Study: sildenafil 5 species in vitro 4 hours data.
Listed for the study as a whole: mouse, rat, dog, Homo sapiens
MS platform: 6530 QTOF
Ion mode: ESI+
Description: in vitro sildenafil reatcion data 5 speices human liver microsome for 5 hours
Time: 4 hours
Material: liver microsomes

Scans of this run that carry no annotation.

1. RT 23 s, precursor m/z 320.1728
strong (>30%): 124.9405 141.9111 184.8982
medium (5-30%): 129.0101 129.0414 140.9582 143.9104 182.0751 202.9082 224.7406 237.8257 248.8249 252.0409 267.7650 274.8481 274.9078 288.1296 290.7869 298.7853 301.3556 314.3824

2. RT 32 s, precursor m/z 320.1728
strong (>30%): 111.0511 202.9143
medium (5-30%): 143.0527 144.9216 151.0001 170.0803 173.8841 182.9276 182.9538 184.9077 188.9066 188.9443 189.0562 198.9273 292.9580
weak (<5%): 112.0406 127.8780 188.9911 189.1075 233.1508 309.7912

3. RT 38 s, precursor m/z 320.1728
strong (>30%): 186.9086 202.9048 220.9131
medium (5-30%): 100.0432 115.0233 125.9337 139.9662 142.9095 163.9483 177.8591 187.0289 202.9733 208.9545 209.1688 222.0863 228.0136 292.3362 294.1377
weak (<5%): 192.8750 223.1985 246.1412 274.3244

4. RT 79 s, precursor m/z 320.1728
strong (>30%): 125.0564 202.9105
medium (5-30%): 103.9597 147.0604 156.9773 157.0531
weak (<5%): 123.0457 124.0712 252.7775 288.8770 307.9500 309.3194

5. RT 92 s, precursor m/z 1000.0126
strong (>30%): 101.0702 780.5670
medium (5-30%): 221.1337 313.2871 341.1889 389.1760 425.0573 444.1354 461.6653 505.1147 510.4022 520.8008 647.1938 702.2897 745.3828 760.1562 774.1552 824.3846 844.3256 863.0750 883.8824 951.6945

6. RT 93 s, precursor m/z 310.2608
strong (>30%): 112.0778 112.1142 122.0624 124.0754 136.9244 139.0887 163.0134 164.8744
medium (5-30%): 110.0617 110.9774 111.9746 119.0095 123.0685 134.9131 134.9816 140.9135 140.9515 163.0771 165.1089 174.9488 188.0354 289.0998

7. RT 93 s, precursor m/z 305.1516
strong (>30%): 101.9631 113.9736 126.9144 128.0001 128.9899 133.0049 143.0085 152.0007 154.0127 155.0094 157.0252 159.0243 188.0465
medium (5-30%): 108.9866 116.9157 125.9804 145.0134 145.0386 156.0188 182.8910 188.8181 212.1293

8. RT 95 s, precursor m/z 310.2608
strong (>30%): 110.0957 112.1123 122.0582 124.0778 137.0714
medium (5-30%): 106.0639 108.0780 110.0701 111.0842 129.0989 136.0179 138.9679 139.0911 140.0842 151.0815 155.9786 160.9449 165.0992 166.0966 234.1207 250.8471 251.1585

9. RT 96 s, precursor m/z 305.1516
strong (>30%): 101.9836 112.9708 114.9644 128.9951 155.0100 157.0282
medium (5-30%): 116.9923 125.9728 126.1263 126.9777 129.0990 140.9068 143.0083 144.0265 145.0273 151.8710 154.0021 160.0201 181.0234 183.0434 199.0535 213.0484

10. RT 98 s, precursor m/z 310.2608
strong (>30%): 109.0885 110.0903 112.1133 139.0843 144.9115 153.0088
medium (5-30%): 120.0541 122.0574 124.0772 137.0610 155.9058 155.9267 156.8888 172.9333 173.0236 188.9203 189.9031 202.9005 205.8151 219.1515 219.1870 239.1151

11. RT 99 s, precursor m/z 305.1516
strong (>30%): 112.1118 114.8787 116.9907 128.9981 130.9895 131.9935 133.0122 143.0088 144.0160 145.0132 151.9982 154.0060 155.0096 184.8555 200.0712 202.9090 214.8172
medium (5-30%): 101.9661 103.9785 115.9804 136.9355 137.9887

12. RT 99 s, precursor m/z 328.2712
strong (>30%): 124.0732 129.0320 139.0825 156.8970 186.8718 196.0769
medium (5-30%): 110.1045 112.0863 114.8700 116.0770 128.9930 130.0157 140.0909 155.0100 158.8626 165.1393 172.8688 176.1059 183.0815 205.1361 223.8490 249.1772

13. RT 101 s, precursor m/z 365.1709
strong (>30%): 136.0622 138.0559 142.9399 189.1375 260.8750 332.7676
medium (5-30%): 100.0983 126.0544 131.9964 139.8533 174.8692 202.0749 202.9144 212.8307 214.8261 220.9243 220.9507 236.8627 241.8135 268.8091 300.7004 359.0131

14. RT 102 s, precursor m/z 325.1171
strong (>30%): 110.0686 110.1002 122.0635 141.1000 146.8787 167.1158 236.0922
medium (5-30%): 112.0767 124.0776 132.8996 139.0889 146.9409 147.0735 148.9090 165.1006 172.8659 182.9807 186.9135 195.0675 198.8407 213.8814 251.2061

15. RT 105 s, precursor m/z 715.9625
strong (>30%): 156.8865 174.8986 212.8507 330.7676 368.8940
medium (5-30%): 214.8549 236.8533 250.0909 250.8082 252.9010 254.8595 256.8542 270.9138 288.9260 350.8947 368.7334 370.7385 370.8962 386.7333 405.9706 422.7301 448.6932

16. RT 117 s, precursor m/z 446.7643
strong (>30%): 212.8551 214.8512
medium (5-30%): 120.9675 156.8787 174.8916 234.8336
weak (<5%): 156.9312 176.8921 212.9864 250.8005 250.8410 252.7744 252.8081 295.1686 352.7662 410.6884

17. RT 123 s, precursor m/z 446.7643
strong (>30%): 212.8528
medium (5-30%): 174.8948 214.8538
weak (<5%): 234.8304

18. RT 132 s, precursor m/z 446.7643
strong (>30%): 212.8524
medium (5-30%): 174.8985 214.8523
weak (<5%): 156.8824

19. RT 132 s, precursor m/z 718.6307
strong (>30%): 212.8526 330.7770
medium (5-30%): 174.8958 214.8518 332.7766 348.7825 448.7014
weak (<5%): 368.7300 449.9929 450.6969 466.7049 486.6575

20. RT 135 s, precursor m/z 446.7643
strong (>30%): 212.8533 214.8498
medium (5-30%): 174.8970
weak (<5%): 274.8178

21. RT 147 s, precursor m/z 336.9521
strong (>30%): 103.0555 109.0292 182.9059 202.9103
medium (5-30%): 104.9429 131.1062 136.9327 189.1407 198.1087 198.8839 207.9312 238.0892 295.0364 304.1797 327.8144

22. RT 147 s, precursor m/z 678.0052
strong (>30%): 212.8517 330.0637 330.9397
medium (5-30%): 134.9857 136.0617 174.8958 176.9946 214.0725 216.9101 312.0484 312.9282 330.7737 331.0685 336.9539 338.8389 348.7890 350.0076 368.0179 410.9072 428.7569 447.9710 465.9972

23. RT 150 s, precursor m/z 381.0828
strong (>30%): 112.1124
medium (5-30%): 107.1366 121.0488 124.9549 129.1373 133.1656 140.9530 146.0547 164.9514 187.7890 194.9612 202.9064 222.9164 282.8806
weak (<5%): 121.0865 204.0166 218.0887 222.9942 229.7891 252.8933 305.2237 368.2346

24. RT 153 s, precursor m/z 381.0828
strong (>30%): 120.9661 202.9068 202.9577 206.9582 227.8580
medium (5-30%): 112.1100 121.0924 129.1455 149.8698 150.0398 162.8777 176.9975 180.9414 182.2081 222.0903 279.1264 279.1841 289.9675 293.3602 312.3448 363.1443 370.2193

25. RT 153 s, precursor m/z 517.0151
strong (>30%): 174.8930 184.0676 187.1093 196.8758
medium (5-30%): 103.0984 104.0846 107.0509 107.1025 110.0623 129.1124 136.0774 158.8897 176.8894 204.9828 212.8516 239.1434 256.8733 270.1163 337.1105 342.8624 351.1328 419.0123

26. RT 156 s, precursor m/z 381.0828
strong (>30%): 112.1089 129.1046 140.9963 178.1341 215.8612 227.8646 282.8737
medium (5-30%): 112.0519 125.0701 129.1420 136.0634 143.8486 169.1029 174.1903 184.9065 202.9223 220.9389 222.0156 243.9458 245.2865 324.8133 340.6611

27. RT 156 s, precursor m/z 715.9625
strong (>30%): 156.8867 174.8994 212.8466 236.8516 270.9179 288.9271 350.8861 368.0190 368.8948 405.9665 485.9442
medium (5-30%): 176.8993 250.0933 252.9053 254.8648 290.9230 350.0011 370.0027 370.8884 447.9502 487.9448 503.9515

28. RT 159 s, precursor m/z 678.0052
strong (>30%): 216.9100 312.0456 312.9225 330.0590 330.9434 350.0103 368.0291 410.9094 447.9743
medium (5-30%): 134.9837 136.0633 136.9421 174.0162 212.8406 214.8508 282.9220 330.7740 331.0548 332.0627 364.9953 409.8039 501.9784

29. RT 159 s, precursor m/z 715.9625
strong (>30%): 156.8868 174.8911 254.8607 350.8910 368.9005 405.9799
medium (5-30%): 158.8831 176.8876 236.8540 250.0965 252.9100 270.9240 288.9299 348.1685 370.8950 386.9046 387.9577 392.7339 424.0025 440.8170 485.9240 503.9392

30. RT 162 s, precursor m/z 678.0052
strong (>30%): 134.9864 136.0629 214.9457 216.9010 312.0494 330.0624 330.9449 331.0644
medium (5-30%): 112.1136 174.0097 212.8524 218.9114 232.9556 268.9811 312.9365 314.9506 332.9250 350.0009 368.0188 410.9113 426.9556 447.9921

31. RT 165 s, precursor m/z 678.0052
strong (>30%): 134.9850 216.9098 312.0492 330.0605 330.9434 447.9775
medium (5-30%): 126.0533 136.0672 174.0173 178.0671 212.8553 250.0952 251.9814 312.9313 348.9487 350.0044 368.0196 392.8885 410.9079 412.9198 481.6579 551.2293

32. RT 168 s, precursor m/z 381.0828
strong (>30%): 111.0433 184.8930 202.9041 220.9237
medium (5-30%): 111.0914 129.1353 136.0627 144.8872 166.0523 181.0686 186.9106 186.9433 198.1825 204.0187 227.8749 232.9018 243.2823 265.8303 282.8709 288.0697 301.2164 318.0673

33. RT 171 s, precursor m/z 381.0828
strong (>30%): 112.1128 125.0707 155.0683 202.9084 214.8590 223.8451 282.8719 320.8399
medium (5-30%): 109.0305 115.0846 120.0826 122.9415 132.0802 187.0561 187.0884 190.9379 200.9127 215.8614 216.8911 220.9167 232.8853 283.8269

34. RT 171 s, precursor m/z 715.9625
strong (>30%): 174.9010 176.8932 236.8569 237.0917 250.0909 252.9076 288.0433 288.9248 350.0024 351.8787 368.0078 368.8965 386.8979 405.9737 503.9465 508.2769 554.7302 588.6072
medium (5-30%): 112.0788 254.8589 352.8786 370.8969

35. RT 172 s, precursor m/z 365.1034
strong (>30%): 108.0442 136.9272 202.9079 214.8697 220.9141 269.8091
medium (5-30%): 102.9370 102.9580 118.9375 131.0662 135.0362 137.0307 141.1038 196.8708 203.0795 209.8977 220.9890 232.8800 269.8507
weak (<5%): 137.0580 146.9270 273.8395

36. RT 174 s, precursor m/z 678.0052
strong (>30%): 216.9108 312.0521 312.9254 330.0627 330.9421
medium (5-30%): 136.0662 175.0231 203.2129 212.8564 229.9157 232.0872 313.0444 348.9462 350.0056 351.0069 353.0032 360.9545 368.0371 410.9091 440.9816 447.9836 449.9868

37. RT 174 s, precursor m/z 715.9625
strong (>30%): 141.1038 156.8864 156.9460 174.8971 183.1192 196.1459 250.1009 251.1041 282.8511 288.9415 327.8409 350.0164 368.8908 405.9886
medium (5-30%): 113.1162 212.8403 236.8526 350.8645 387.9217 486.9418 505.7121 578.9734

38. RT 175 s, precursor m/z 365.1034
strong (>30%): 108.0403 136.0655 202.9121 252.1206
medium (5-30%): 112.1095 116.0525 130.0643 134.9065 136.9632 152.9056 157.0150 159.0502 184.8991 184.9359 185.1446 192.0676 204.9095 214.8580 215.8648 232.8830 266.9429 302.0413

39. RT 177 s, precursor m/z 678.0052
strong (>30%): 216.9058 312.0507 330.9457 350.0139
medium (5-30%): 134.9831 136.0625 166.0614 169.0859 214.9537 232.9606 294.9239 296.8712 312.9284 330.0605 331.0576 368.0078 369.0232 386.0336 410.9074 466.6991 601.3846 612.3596

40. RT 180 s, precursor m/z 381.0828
strong (>30%): 112.1139 136.0606 202.9096 204.0453 220.9198 262.9324
medium (5-30%): 108.0466 114.0284 123.0513 123.1295 129.1454 165.0465 186.9198 203.7989 204.9456 212.8492 214.8559 227.8999 232.8572 255.8884 272.7968 304.8505

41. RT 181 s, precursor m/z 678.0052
strong (>30%): 134.9892 136.0582 216.9066 312.0424 312.9243 330.0641 330.9415 350.0037 410.9082
medium (5-30%): 214.9469 228.9075 250.0898 250.9769 296.8763 329.3278 330.7613 331.0680 351.0077 447.9895 484.7642 502.7906 535.3265

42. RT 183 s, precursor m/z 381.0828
strong (>30%): 112.1146 220.9132
medium (5-30%): 110.0717 117.0713 123.0519 136.9280 136.9586 143.1264 160.0616 165.1082 200.8932 202.9159 214.8466 231.8700 232.8654 243.8494 243.9313 246.1068 258.8790 280.8875 282.8743 305.8341

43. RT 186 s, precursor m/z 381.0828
strong (>30%): 112.1110 202.9080 288.0171 338.8340
medium (5-30%): 110.0359 118.0892 136.9302 184.8993 185.2089 198.8849 199.9501 220.9176 221.2446 222.7882 231.8658 232.1819 232.8608 280.8966 282.8768 284.8676 285.0953 337.0686

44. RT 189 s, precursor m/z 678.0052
strong (>30%): 136.0634 330.0628 330.9378 447.9684
medium (5-30%): 136.9377 174.0169 175.1197 214.0733 216.9014 232.9480 250.0944 257.1932 306.0475 312.0468 332.9282 350.0011 364.9971 368.0189 378.9020 410.9085 448.6637 467.9664

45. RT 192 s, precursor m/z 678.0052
strong (>30%): 216.9054 312.0466 312.9322 330.0600 330.9384 350.0062
medium (5-30%): 120.0816 136.0618 174.0104 204.2212 212.8582 214.9492 228.9108 234.9093 331.0604 331.9353 394.9474 410.9202 433.9875 448.0004 467.9913 563.6490

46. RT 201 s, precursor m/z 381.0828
strong (>30%): 123.0598 202.9112 220.9205
medium (5-30%): 102.0891 119.0318 124.0404 124.0840 136.0632 136.9332 184.9028 198.8914 203.0795 214.8550 215.8543 216.8912 216.9218 220.9639 264.8808 300.8813 329.8375
weak (<5%): 219.1547 288.1405

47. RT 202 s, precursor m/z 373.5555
strong (>30%): 136.0623
medium (5-30%): 108.0479 109.0506 118.9175 119.0483 121.0586 123.0592 124.0425 125.0674 130.0696 137.0699 151.0509 176.9991 178.0738 193.0711 198.8901 200.9207 202.9049 282.8775 302.0411
weak (<5%): 119.0874 280.8922

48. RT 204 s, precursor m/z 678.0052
strong (>30%): 136.0605 147.0751 203.2197 216.9025 312.9155 330.0630 330.9431 368.0170
medium (5-30%): 134.9849 136.9261 176.9929 198.8859 250.9625 313.0619 333.9238 337.9511 410.9131 411.9041 449.9533 502.7755 564.3187 606.6000

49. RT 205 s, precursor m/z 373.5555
strong (>30%): 136.0606
medium (5-30%): 108.0455 119.0362 136.9305 149.0268 168.9124 192.8895 198.8900 200.9203 220.9248 271.8430 282.8756
weak (<5%): 120.0340 120.0921 124.0446 136.1271 137.0580 184.1153 202.8947 231.8649 264.8697 284.0265

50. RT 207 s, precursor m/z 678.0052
strong (>30%): 136.0591 137.0675 330.9342 349.9948
medium (5-30%): 120.0824 174.9014 176.9978 216.9049 270.8908 312.9344 314.0414 330.0570 331.9326 333.9382 388.8387 390.8979 410.9042 449.9836 465.9902 484.7683 502.7744 513.9378

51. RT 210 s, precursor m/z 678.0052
strong (>30%): 136.0597 216.9046 312.0555 313.0509 330.0579 330.9431 410.9065 447.9838
medium (5-30%): 110.0737 115.0156 129.1037 129.1445 176.0113 223.0292 270.0410 348.9386 349.9937 350.9438 351.0056 411.9063 466.7278 498.2103

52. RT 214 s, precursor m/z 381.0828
strong (>30%): 112.1081 220.9173 232.8677
medium (5-30%): 109.0225 110.9746 129.1405 184.9012 192.9929 195.8919 198.8840 202.9069 214.0678 214.8508 221.8996 227.1592 232.0957 262.8939 276.8174 282.8811 294.8268
weak (<5%): 111.1234 198.9604

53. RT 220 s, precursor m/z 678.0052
strong (>30%): 136.0642 216.8985 218.9079 312.0533 312.9146 330.0601 330.9387 382.0916 410.9034
medium (5-30%): 156.0279 176.9880 218.1532 225.1635 228.8997 313.0553 332.9442 333.9528 348.9462 368.0034 447.9619 481.7289 624.1765

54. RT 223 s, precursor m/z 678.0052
strong (>30%): 136.9702 313.9256 330.0597 330.9370 368.0191 410.9080 447.9754
medium (5-30%): 133.0919 134.9880 187.0995 232.9565 251.2256 260.1548 312.0426 312.9256 314.9225 331.9456 350.0060 351.0116 429.9668 435.6735 457.1950

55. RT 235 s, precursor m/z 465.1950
strong (>30%): 280.0917 281.1047 282.1114 283.1262 297.1012 310.1477 329.0678 359.1236
medium (5-30%): 121.0389 210.0918 231.1147 242.1004 253.0702 272.0684 313.0752 316.0630 345.8289 358.1146 361.1418 362.1054 391.1193 447.1868

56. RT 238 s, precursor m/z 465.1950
strong (>30%): 253.0663 255.0901 281.1037 282.1118 283.1223 310.1461 362.0971 447.1787
medium (5-30%): 206.8199 238.0835 269.0972 280.0882 284.1240 297.0953 298.1022 299.1117 309.1340 309.8466 311.1503 375.1095 416.1355 465.1985

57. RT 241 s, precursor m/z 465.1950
strong (>30%): 281.1071 282.1082 283.1231 297.1038 310.1432 311.1459
medium (5-30%): 144.0657 239.0967 253.0796 255.0923 256.0912 270.1079 271.0814 295.1135 298.0958 309.1353 359.1114 362.0987 375.1124 376.1206 390.1118 391.1316

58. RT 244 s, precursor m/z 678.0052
strong (>30%): 136.0603 147.0712 148.0598 206.1196 312.9349 330.0659 330.9427 420.8572
medium (5-30%): 146.1305 174.0224 179.0797 282.9052 306.9549 312.0517 330.1052 332.9319 349.9954 350.8839 378.9444 410.9156 433.9919 466.0021

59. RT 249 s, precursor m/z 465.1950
strong (>30%): 198.9151 212.0755 220.9155 231.8735 232.8775 255.0845 281.1071 282.1111 283.1154 295.1064 300.8810 309.1506 309.8567 358.0946 386.2645
medium (5-30%): 269.0632 304.8041 310.1414 332.0896 362.0975 375.1133 384.7629

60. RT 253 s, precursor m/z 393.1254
strong (>30%): 136.0511 281.1040 285.0427
medium (5-30%): 107.0581 152.0738 198.0329 199.1008 202.9123 214.0168 223.0884 250.0734 254.0820 258.8734 259.8798 262.0944 269.0949 280.0715 283.8741 301.1040 302.0423 328.0804 329.0688

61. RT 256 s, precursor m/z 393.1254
strong (>30%): 136.0558 168.9838 266.0849 281.1022 298.1025
medium (5-30%): 108.0517 149.0711 157.0405 223.0807 238.0832 253.0930 254.0836 258.8618 267.0786 282.1136 285.0535 287.0515 294.1164 297.1020 301.0415 329.0656 330.0620

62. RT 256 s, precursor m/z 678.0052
strong (>30%): 136.0607 330.0555 330.9386 418.7822 447.9780 621.7953
medium (5-30%): 174.0289 228.9112 232.8692 254.9784 300.1359 300.9037 312.0610 312.9326 330.1100 331.9531 410.9020 451.9859 465.9951 560.6824 597.2592 647.3264

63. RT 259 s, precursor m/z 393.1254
strong (>30%): 136.0525 253.1083 310.1414 329.0703
medium (5-30%): 107.0518 120.0512 154.0661 162.0689 164.0778 225.0162 243.0106 281.0999 282.1063 283.1092 285.0420 293.1101 297.0835 297.1305 301.0891 303.0479 311.1501 328.0628
